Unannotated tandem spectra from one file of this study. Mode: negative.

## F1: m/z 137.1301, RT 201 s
Peak m/z:
65.038, 78.958, 91.042, 91.124, 93.034, 94.028, 94.037, 99.925, 100.925, 108.021, 109.028, 122.036, 123.031, 131.847, 137.130
height:
1, 8, 1, 1, 27, 3, 2, 3, 1, 18, 3, 1, 1, 1, 100

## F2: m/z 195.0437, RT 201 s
Peak m/z:
75.007, 78.958, 87.041, 88.014, 88.047, 89.020, 89.054, 90.026, 96.968, 112.014, 113.021, 114.026, 130.991, 132.038, 158.925, 160.841, 176.935, 195.043
height:
3, 30, 5, 13, 16, 27, 7, 4, 100, 17, 43, 28, 5, 3, 4, 68, 5, 11

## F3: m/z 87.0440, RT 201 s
Peak m/z:
59.013, 87.044
height:
10, 100

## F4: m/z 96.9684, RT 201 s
Peak m/z:
78.958, 96.968
height:
100, 20

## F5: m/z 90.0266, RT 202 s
Peak m/z:
59.013, 71.013, 72.992, 87.007, 90.027
height:
12, 27, 6, 23, 100

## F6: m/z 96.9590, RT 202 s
Peak m/z:
78.958, 96.959
height:
100, 24

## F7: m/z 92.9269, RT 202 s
Peak m/z:
59.013, 65.013, 65.997, 74.989, 92.927
height:
3, 7, 1, 1, 100

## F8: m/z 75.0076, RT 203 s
Peak m/z:
57.992, 72.992, 75.007
height:
1, 5, 100

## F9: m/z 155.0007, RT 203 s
Peak m/z:
59.013, 78.958, 96.968, 111.080, 113.060, 136.917
height:
23, 37, 100, 4, 2, 13

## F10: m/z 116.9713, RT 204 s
Peak m/z:
99.925, 100.925
height:
100, 5

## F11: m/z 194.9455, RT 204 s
Peak m/z:
59.013, 60.052, 78.958, 87.041, 88.014, 88.047, 89.020, 89.054, 90.026, 96.968, 112.014, 113.019, 114.026, 130.992, 132.038, 158.925, 160.841, 176.935
height:
3, 3, 29, 5, 13, 15, 26, 6, 5, 100, 17, 41, 26, 4, 3, 4, 59, 5

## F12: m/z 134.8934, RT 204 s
Peak m/z:
65.013, 92.024, 96.968, 99.925, 106.041, 107.036, 107.048, 134.893
height:
3, 86, 3, 3, 2, 9, 6, 100

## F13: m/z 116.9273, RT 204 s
Peak m/z:
99.925, 100.925, 116.927
height:
15, 1, 100

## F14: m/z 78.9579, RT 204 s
Peak m/z:
78.958
height:
100

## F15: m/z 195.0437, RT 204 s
Peak m/z:
59.013, 78.958, 87.041, 88.014, 88.047, 89.020, 89.054, 90.026, 96.968, 112.014, 113.020, 114.026, 130.992, 132.036, 158.925, 160.842, 176.935, 195.043
height:
3, 32, 6, 14, 16, 28, 6, 5, 100, 18, 45, 28, 5, 3, 3, 59, 4, 10

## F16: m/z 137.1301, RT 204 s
Peak m/z:
77.965, 78.958, 79.956, 81.034, 91.041, 93.034, 94.028, 94.037, 95.048, 99.925, 100.925, 107.050, 108.021, 109.028, 110.023, 119.025, 123.031, 137.130
height:
1, 10, 1, 1, 2, 30, 4, 2, 1, 4, 1, 1, 20, 3, 1, 1, 1, 100

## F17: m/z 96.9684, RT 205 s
Peak m/z:
78.958, 96.968
height:
100, 20

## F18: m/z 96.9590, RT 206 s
Peak m/z:
78.958, 96.959
height:
100, 24

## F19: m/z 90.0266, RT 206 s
Peak m/z:
59.013, 71.012, 87.007, 90.027
height:
11, 32, 23, 100

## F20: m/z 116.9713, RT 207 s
Peak m/z:
99.925, 100.925
height:
100, 5

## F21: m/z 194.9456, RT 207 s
Peak m/z:
59.013, 60.052, 78.958, 87.041, 88.014, 88.047, 89.020, 89.054, 90.026, 96.968, 112.014, 113.020, 114.026, 130.992, 132.038, 158.925, 160.841, 176.935
height:
4, 3, 31, 7, 15, 17, 30, 7, 5, 100, 20, 46, 31, 5, 4, 3, 44, 5

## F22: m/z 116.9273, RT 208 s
Peak m/z:
99.925, 100.925, 116.927
height:
15, 1, 100

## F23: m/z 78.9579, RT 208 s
Peak m/z:
78.958
height:
100

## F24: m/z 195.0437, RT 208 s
Peak m/z:
59.013, 75.007, 78.958, 87.041, 88.014, 88.047, 89.020, 89.054, 90.026, 96.968, 112.014, 113.020, 114.026, 130.992, 132.038, 160.842, 176.935, 195.043
height:
4, 4, 32, 7, 17, 18, 30, 7, 5, 100, 21, 48, 32, 5, 4, 41, 5, 12

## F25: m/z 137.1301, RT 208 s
Peak m/z:
78.958, 81.033, 82.016, 89.109, 91.041, 92.025, 93.034, 94.028, 94.037, 95.049, 99.925, 100.924, 108.021, 109.028, 109.040, 110.023, 122.036, 137.130
height:
9, 1, 1, 1, 1, 1, 27, 4, 2, 1, 3, 1, 19, 4, 1, 1, 1, 100

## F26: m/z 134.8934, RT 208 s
Peak m/z:
65.013, 92.024, 93.028, 96.968, 99.925, 106.041, 107.036, 107.048, 134.893
height:
2, 86, 2, 3, 3, 2, 10, 6, 100

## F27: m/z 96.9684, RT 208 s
Peak m/z:
78.958, 96.968
height:
100, 20

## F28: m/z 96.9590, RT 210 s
Peak m/z:
78.958, 96.959
height:
100, 26

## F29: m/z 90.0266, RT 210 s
Peak m/z:
59.013, 71.012, 87.007, 90.027
height:
14, 25, 19, 100

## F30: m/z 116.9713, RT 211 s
Peak m/z:
99.925, 100.926
height:
100, 4

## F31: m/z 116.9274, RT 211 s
Peak m/z:
99.925, 100.925, 116.927
height:
15, 1, 100

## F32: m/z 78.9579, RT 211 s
Peak m/z:
78.958
height:
100

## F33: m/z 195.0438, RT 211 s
Peak m/z:
59.013, 60.052, 78.958, 87.041, 88.014, 88.047, 89.020, 89.054, 90.026, 96.968, 112.014, 113.020, 114.026, 130.992, 132.038, 160.841, 176.934, 195.043
height:
5, 5, 31, 8, 22, 23, 41, 10, 7, 100, 28, 66, 44, 7, 5, 32, 6, 15

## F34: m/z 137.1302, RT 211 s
Peak m/z:
77.039, 78.958, 80.050, 82.016, 91.124, 92.025, 93.034, 94.029, 94.037, 95.049, 99.925, 100.925, 108.021, 109.028, 122.036, 137.130
height:
1, 6, 1, 23, 1, 1, 28, 3, 1, 2, 4, 1, 21, 4, 1, 100

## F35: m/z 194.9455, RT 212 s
Peak m/z:
60.052, 75.007, 78.958, 87.041, 88.014, 88.047, 89.020, 89.054, 90.026, 96.968, 112.014, 113.020, 114.026, 130.992, 132.038, 150.055, 160.841, 176.935
height:
4, 4, 30, 9, 23, 25, 43, 10, 8, 100, 30, 69, 44, 7, 4, 4, 31, 5

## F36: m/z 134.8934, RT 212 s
Peak m/z:
65.013, 92.024, 93.028, 96.968, 99.925, 107.036, 107.048, 134.893
height:
2, 73, 2, 2, 3, 8, 4, 100

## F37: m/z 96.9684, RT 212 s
Peak m/z:
78.958, 96.968
height:
100, 20

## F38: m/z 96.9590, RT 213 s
Peak m/z:
78.958, 96.959
height:
100, 24

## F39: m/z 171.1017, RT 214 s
Peak m/z:
89.023, 99.925, 109.064, 115.919, 125.095, 127.076, 127.111, 128.078, 130.086, 153.090, 171.103
height:
13, 2, 2, 1, 3, 67, 7, 4, 2, 2, 100

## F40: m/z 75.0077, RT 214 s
Peak m/z:
57.992, 72.992, 75.007
height:
1, 6, 100

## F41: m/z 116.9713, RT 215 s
Peak m/z:
99.925, 100.925
height:
100, 5

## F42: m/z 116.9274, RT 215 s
Peak m/z:
99.925, 100.925, 116.927
height:
14, 1, 100

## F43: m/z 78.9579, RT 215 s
Peak m/z:
78.958
height:
100

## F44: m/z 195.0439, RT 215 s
Peak m/z:
60.052, 78.958, 87.041, 88.014, 88.047, 89.020, 89.054, 90.026, 96.968, 112.014, 113.021, 114.026, 127.076, 130.992, 132.037, 160.841, 167.069, 195.043
height:
5, 30, 10, 23, 26, 43, 10, 7, 100, 32, 71, 47, 8, 8, 5, 26, 6, 17

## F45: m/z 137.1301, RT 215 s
Peak m/z:
59.013, 78.958, 79.956, 82.016, 91.041, 91.124, 93.034, 94.029, 94.037, 95.048, 99.925, 107.037, 108.021, 109.028, 109.040, 123.032, 137.130
height:
1, 6, 1, 25, 1, 1, 27, 3, 2, 1, 4, 1, 16, 3, 1, 1, 100

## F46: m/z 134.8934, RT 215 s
Peak m/z:
65.013, 92.024, 93.028, 93.033, 96.968, 99.925, 107.035, 107.048, 134.894
height:
2, 72, 2, 2, 2, 3, 8, 5, 100

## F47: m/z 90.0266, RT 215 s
Peak m/z:
59.013, 71.013, 87.007, 90.027
height:
13, 30, 21, 100

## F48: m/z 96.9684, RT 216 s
Peak m/z:
78.958, 96.968
height:
100, 19

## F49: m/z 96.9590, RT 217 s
Peak m/z:
78.958, 96.959
height:
100, 25

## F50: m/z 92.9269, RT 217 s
Peak m/z:
59.013, 65.013, 65.997, 92.927
height:
4, 5, 1, 100

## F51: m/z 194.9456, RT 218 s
Peak m/z:
60.052, 78.958, 87.041, 88.014, 88.047, 89.020, 89.054, 90.026, 96.968, 112.014, 113.020, 114.026, 127.076, 130.992, 132.038, 160.842, 167.067, 176.935
height:
5, 30, 7, 19, 21, 34, 8, 6, 100, 25, 56, 39, 5, 6, 4, 32, 5, 5

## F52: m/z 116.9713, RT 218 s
Peak m/z:
99.925, 100.925
height:
100, 4

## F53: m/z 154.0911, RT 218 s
Peak m/z:
59.013, 78.958, 83.049, 95.049, 96.968, 109.065, 111.044, 111.080, 113.060, 136.917, 137.060, 154.091
height:
29, 38, 2, 8, 100, 3, 4, 5, 12, 13, 4, 39

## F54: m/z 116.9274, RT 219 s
Peak m/z:
99.925, 100.925, 116.927
height:
15, 1, 100

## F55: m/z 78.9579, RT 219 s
Peak m/z:
78.958
height:
100

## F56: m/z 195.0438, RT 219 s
Peak m/z:
59.013, 78.958, 87.041, 88.014, 88.047, 89.020, 89.054, 90.026, 96.968, 112.014, 113.020, 114.026, 130.992, 132.038, 136.052, 160.842, 176.935, 195.043
height:
4, 30, 8, 19, 20, 35, 8, 6, 100, 25, 55, 39, 6, 4, 4, 35, 5, 14

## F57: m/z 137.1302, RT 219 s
Peak m/z:
78.958, 79.956, 81.034, 82.016, 89.980, 91.041, 91.124, 93.034, 94.029, 94.037, 95.049, 99.925, 108.021, 109.028, 110.023, 123.032, 137.130
height:
8, 1, 1, 12, 1, 1, 1, 31, 3, 2, 2, 3, 17, 3, 1, 1, 100

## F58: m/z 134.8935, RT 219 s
Peak m/z:
65.013, 92.024, 93.028, 93.034, 96.968, 99.925, 107.036, 107.048, 108.021, 134.893
height:
3, 79, 2, 5, 2, 3, 9, 5, 3, 100

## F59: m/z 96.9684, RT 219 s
Peak m/z:
78.958, 96.968
height:
100, 21

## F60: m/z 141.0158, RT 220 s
Peak m/z:
59.013, 141.017
height:
100, 2

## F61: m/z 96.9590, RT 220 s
Peak m/z:
78.958, 96.959
height:
100, 23

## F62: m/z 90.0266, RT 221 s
Peak m/z:
59.013, 71.013, 74.989, 87.008, 90.027
height:
13, 30, 5, 21, 100

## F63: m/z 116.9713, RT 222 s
Peak m/z:
99.925, 100.925
height:
100, 5

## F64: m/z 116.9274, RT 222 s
Peak m/z:
99.925, 100.924, 116.927
height:
14, 1, 100

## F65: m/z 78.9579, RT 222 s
Peak m/z:
78.958
height:
100

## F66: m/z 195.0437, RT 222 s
Peak m/z:
60.052, 78.958, 87.041, 88.014, 88.047, 89.020, 89.054, 90.026, 96.968, 112.014, 113.020, 114.026, 130.992, 132.038, 136.052, 160.841, 176.935, 195.043
height:
4, 29, 6, 17, 19, 32, 8, 5, 100, 21, 51, 33, 6, 4, 5, 40, 5, 13

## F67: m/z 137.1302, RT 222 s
Peak m/z:
78.958, 82.016, 93.034, 94.030, 94.037, 99.925, 108.021, 109.028, 137.130
height:
9, 6, 72, 4, 4, 4, 19, 2, 100

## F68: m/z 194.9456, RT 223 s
Peak m/z:
59.013, 60.052, 78.958, 87.041, 88.014, 88.047, 89.020, 89.054, 90.026, 96.968, 112.014, 113.019, 114.026, 130.992, 132.038, 136.052, 160.841, 176.935
height:
3, 4, 32, 7, 17, 19, 32, 9, 6, 100, 23, 51, 36, 6, 4, 5, 38, 5

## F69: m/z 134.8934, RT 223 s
Peak m/z:
65.013, 92.024, 93.027, 93.034, 96.968, 99.925, 107.036, 107.048, 108.021, 120.021, 134.893
height:
2, 75, 2, 9, 2, 3, 9, 5, 7, 2, 100

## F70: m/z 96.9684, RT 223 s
Peak m/z:
78.958, 96.968
height:
100, 21

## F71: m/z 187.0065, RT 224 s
Peak m/z:
59.013, 78.958, 79.956, 80.964, 89.023, 96.968, 97.064, 107.049, 108.052, 123.080, 125.095, 127.872, 128.035, 142.893, 169.086, 187.007
height:
4, 12, 29, 7, 2, 7, 4, 100, 4, 3, 36, 6, 2, 6, 2, 59

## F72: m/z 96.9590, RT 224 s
Peak m/z:
78.958, 96.959
height:
100, 24

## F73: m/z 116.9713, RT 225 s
Peak m/z:
99.925, 100.925
height:
100, 4

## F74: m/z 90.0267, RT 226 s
Peak m/z:
59.013, 71.013, 74.989, 87.007, 90.027
height:
11, 24, 5, 19, 100

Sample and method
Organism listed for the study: Rattus norvegicus
MS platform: Thermo Q Exactive HF-X Orbitrap
Preparation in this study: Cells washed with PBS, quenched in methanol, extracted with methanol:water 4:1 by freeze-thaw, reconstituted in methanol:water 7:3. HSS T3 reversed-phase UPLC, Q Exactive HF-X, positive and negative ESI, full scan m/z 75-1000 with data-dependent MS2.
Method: negative ion mode, reversed phase HSS T3
Sample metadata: chromatography: Reversed phase; ACQUITY UPLC HSS T3 (100 x 2.1mm,1.8um); material: Rat H9C2 cell line
Project: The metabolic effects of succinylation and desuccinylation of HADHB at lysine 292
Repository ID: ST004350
